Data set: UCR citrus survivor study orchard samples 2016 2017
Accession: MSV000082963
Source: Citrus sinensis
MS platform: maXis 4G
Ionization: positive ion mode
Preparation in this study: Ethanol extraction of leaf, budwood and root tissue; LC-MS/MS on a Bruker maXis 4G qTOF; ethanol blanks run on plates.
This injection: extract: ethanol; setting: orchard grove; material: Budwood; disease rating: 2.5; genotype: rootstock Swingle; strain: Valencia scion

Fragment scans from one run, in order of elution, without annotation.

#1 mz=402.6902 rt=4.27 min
strong (>30%): 402.6913
medium (5-30%): 130.0653 338.1619
weak (<5%): 109.1042 170.0575 203.0753 218.0877 223.0972 312.1130 323.1574 331.1567 338.6605 339.1576 353.1099 353.1762 353.6577 360.1827 388.6909 389.1838 390.2125 393.6867 395.7025

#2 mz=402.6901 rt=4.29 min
strong (>30%): 402.6892
medium (5-30%): 130.0642 241.0979 261.0598 299.1005 325.0261 338.1637 339.3884 379.9073 389.1875
weak (<5%): 129.0271 153.0511 227.0968 231.1406 249.1140 304.1568 323.1461 326.0670 327.1404 334.3496 337.9638 389.1378

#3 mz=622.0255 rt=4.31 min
strong (>30%): 622.0309
medium (5-30%): 139.1129 169.0488 183.0258 218.0950 230.0700 319.8704 322.1398 337.0931 383.1265 393.9861 395.9637 407.1093 415.9736 424.1176 439.0503 453.0901 465.1050 477.9898 540.0158 563.3146 602.1581

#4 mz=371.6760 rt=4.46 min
strong (>30%): 371.6751
medium (5-30%): 279.1201 286.0826 327.1548 340.6594 349.6652
weak (<5%): 166.0839 182.0529 224.0710 229.0831 233.0670 257.7780 314.0780 326.6513 335.6646 341.1504 342.0864 353.6732 358.1836 360.0872 362.6714 363.1715

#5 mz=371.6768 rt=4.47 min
strong (>30%): 371.6746
medium (5-30%): 314.1583 320.6597 326.6581 327.6514 340.6539 341.1509 349.6609 350.1546
weak (<5%): 158.0388 202.7736 271.0557 286.0849 293.1240 299.1332 314.0822 327.1418 329.1540 341.6500 342.0790 347.0304 359.0702

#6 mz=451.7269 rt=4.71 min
strong (>30%): 451.7273
medium (5-30%): 438.2310
weak (<5%): 200.0968 218.1081 231.0968 235.0900 241.0804 266.1305 291.0995 296.1035 307.1426 315.6631 319.6986 345.6609 350.6571 355.1817 381.1858 391.1630 402.7082 415.7113 429.2339 437.7292

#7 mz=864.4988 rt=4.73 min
strong (>30%): 864.4947
medium (5-30%): 169.0946 217.1329 240.1316 245.1314 266.1500 309.1950 325.2263 337.1867 422.2791 450.2676 451.2689 493.3145 521.3032 581.3094 620.3788 621.3788 765.4312 802.4199 803.4339 818.3822 819.3990

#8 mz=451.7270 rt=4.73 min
strong (>30%): 451.7278
medium (5-30%): 437.7262
weak (<5%): 179.1154 239.0895 266.1390 289.1507 315.6679 319.1573 326.1527 345.6868 352.6728 355.1285 381.6840 400.2053 402.2113 409.7057 416.2145 423.7397 429.2155 438.2352 442.7097 444.2395

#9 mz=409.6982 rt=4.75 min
strong (>30%): 409.6978
medium (5-30%): 130.0634
weak (<5%): 130.0423 131.0659 155.0768 170.0601 201.0762 206.0926 249.1172 256.0635 268.1020 298.1099 329.1479 331.1709 332.6736 339.1281 345.1711 360.1874 390.7342 395.7032 400.6939 402.7039

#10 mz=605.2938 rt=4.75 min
strong (>30%): 228.1872 447.2386 448.2402
medium (5-30%): 145.1003 173.1384 178.0800 185.1325 191.1089 199.1505 200.1533 213.1689 223.1263 227.1794 328.1093 345.2461 349.1289 423.2587 425.2686 441.2645 451.7367 483.2823 545.2719

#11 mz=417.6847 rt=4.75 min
strong (>30%): 105.0356 130.0656 166.9940 170.0543 215.0267 220.0761 233.0605 252.0722 255.0072 278.0854 301.1368 309.0530 310.0439 339.6616 345.6623 368.6677 389.0851 390.1002 392.1157 404.0851
medium (5-30%): 186.0204 408.6801

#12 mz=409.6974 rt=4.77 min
strong (>30%): 409.6963
medium (5-30%): 130.0674 170.1023 277.0554 285.1006 309.6631 316.6613 338.6735 349.1668 365.1371 374.1940 401.7223
weak (<5%): 122.0288 170.0312 222.1057 240.1288 245.1066 251.1287 269.0674 345.1344 349.1127 355.7036

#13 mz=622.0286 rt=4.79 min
strong (>30%): 622.0298
medium (5-30%): 131.0493 147.0394 243.9394 247.9360 277.1353 346.0422 371.2039 393.9771 413.6858 413.9748 415.9847 434.9693 455.7404 455.9827 456.0263 501.0034 537.2648 540.0034 578.2072 581.3479 619.1349

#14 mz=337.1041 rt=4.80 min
strong (>30%): 337.1050
medium (5-30%): 282.0934 294.1095
weak (<5%): 83.0229 117.0353 149.0250 163.1143 178.0570 179.0020 181.0598 187.0741 225.0297 283.0934 284.0967 285.1075 286.1468 300.1604 305.0945 313.0244 315.1122 320.8725 330.9087

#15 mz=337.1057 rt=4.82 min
strong (>30%): 337.1035
medium (5-30%): 282.0912 294.0981
weak (<5%): 140.1778 150.0140 161.0459 177.0711 178.0526 197.0898 228.0733 229.0446 229.0724 236.0871 250.0897 253.0629 270.1014 272.1123 283.0954 284.7338 285.3229 296.1095 301.1682

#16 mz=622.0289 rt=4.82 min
strong (>30%): 622.0314
medium (5-30%): 123.0806 207.0562 227.9288 245.9391 267.9482 274.9327 289.9421 291.9359 311.0606 326.0502 388.0553 395.1082 415.9832 455.9845 477.9970 483.2850 526.1329 531.2004 541.0078 558.0040 619.0927

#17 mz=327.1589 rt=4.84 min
strong (>30%): 327.1560
medium (5-30%): 180.0124 183.0809 185.0663 195.9814 199.0768 199.0957 203.0318 231.1175 239.0658 255.0633 265.0952 267.0273 271.0807 282.0983 285.1091 285.2820 293.1013 297.1107 298.1202 302.0909 312.1379

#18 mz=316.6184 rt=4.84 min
strong (>30%): 282.0948
medium (5-30%): 115.0555 145.1047 149.0593 199.0698 207.0880 216.0885 273.0944 282.0511 283.0923 291.0994 294.1029 315.0842
weak (<5%): 134.0678 144.9861 150.9905 157.1017 200.0880 212.0193 217.0923 235.0845 238.0965

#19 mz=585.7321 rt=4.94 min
strong (>30%): 585.7315
medium (5-30%): 130.0650 170.0639 217.0488 229.0509 292.0996 298.1351 303.0546 304.0831 307.0644 345.2384 349.1414 369.1350 415.1072 469.4274 470.1639 481.7467 493.2051 536.7455 561.0374 577.1996 577.7330

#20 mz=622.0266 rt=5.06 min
strong (>30%): 622.0251
medium (5-30%): 217.1223 247.9279 290.9264 293.1181 293.2101 309.9610 331.9543 336.8659 357.8594 359.9446 361.1349 367.0180 370.2080 413.9754 415.9316 472.9708 475.9984 479.2213 540.0106 558.0226
weak (<5%): 205.9834

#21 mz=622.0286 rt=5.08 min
strong (>30%): 622.0244
medium (5-30%): 96.8561 177.0529 245.9232 247.9317 267.9330 284.2136 289.9447 292.0065 301.0031 329.0587 397.0705 405.1297 414.9507 455.9878 469.0222 475.9872 514.8944 555.0069 558.0159 598.9386 605.2311

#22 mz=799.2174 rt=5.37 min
strong (>30%): 411.1061
medium (5-30%): 284.7354 409.1615 410.0992 410.1820 412.1064 453.1339 647.8719 687.1492 799.2170
weak (<5%): 201.0497 209.1292 218.9330 252.9192 306.0612 342.8419 365.1154 393.1387 464.9690 624.0903 641.1616 659.0681

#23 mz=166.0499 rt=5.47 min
strong (>30%): 121.0276 166.0478
medium (5-30%): 84.9613 97.0288 102.9688 110.0843 120.9813 124.0828 125.9862 137.0940 143.9954 155.0551 162.0089

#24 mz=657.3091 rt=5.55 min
strong (>30%): 657.3060
medium (5-30%): 413.1768 414.1792
weak (<5%): 207.0687 215.0664 227.0931 245.1363 262.9193 267.1162 288.9047 337.0966 338.1104 412.2824 412.3108 440.4978 453.2104 455.2202 537.8851 583.1170 585.0139 609.2034 624.2762

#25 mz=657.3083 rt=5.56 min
strong (>30%): 657.3093
medium (5-30%): 187.0981 245.1402 413.1761 453.2113
weak (<5%): 165.0911 168.8666 227.0892 268.1235 269.0602 285.1278 313.0169 313.9751 337.1059 374.1536 414.1800 415.1922 432.2261 434.4029 497.1877 581.9973 597.2261

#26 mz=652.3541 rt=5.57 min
strong (>30%): 187.1008 245.1393 337.1085 373.1775 431.2288
medium (5-30%): 140.0662 151.0391 167.0230 169.0832 217.0552 227.1154 245.1110 246.1457 296.2455 374.1990 375.1978 386.8582 413.1739 453.2080 585.2978 617.3155 652.3602

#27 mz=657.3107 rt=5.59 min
strong (>30%): 657.3083
medium (5-30%): 227.0902 413.1772 414.1862
weak (<5%): 90.9754 126.1026 129.0508 171.0922 191.0747 245.1376 267.0791 267.1224 337.0554 337.1085 403.0571 409.0537 453.2090 482.1474 491.0511 568.4084 599.2874 629.2866

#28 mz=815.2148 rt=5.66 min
strong (>30%): 395.1091
medium (5-30%): 365.0624 380.0863 396.1110 441.1154 442.1151
weak (<5%): 366.0655 397.1137

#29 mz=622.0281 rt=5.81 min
strong (>30%): 622.0273
medium (5-30%): 155.0978 158.9613 160.0522 169.0281 185.0471 208.9611 244.9261 287.1819 289.9467 331.9565 337.1025 477.5300 490.8817 513.0381 539.9895 558.0062
weak (<5%): 122.0685 197.0766 288.9260 531.7846 551.1794

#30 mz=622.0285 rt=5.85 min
strong (>30%): 622.0252
medium (5-30%): 163.0760 311.9489 337.1027 338.0990 351.9615 371.0112 392.8804 402.0009 415.9780 455.9837 477.9531 558.0228 604.7941
weak (<5%): 251.1283 290.9240 331.9503 332.9378 365.1240 398.9869 532.0033 603.2593
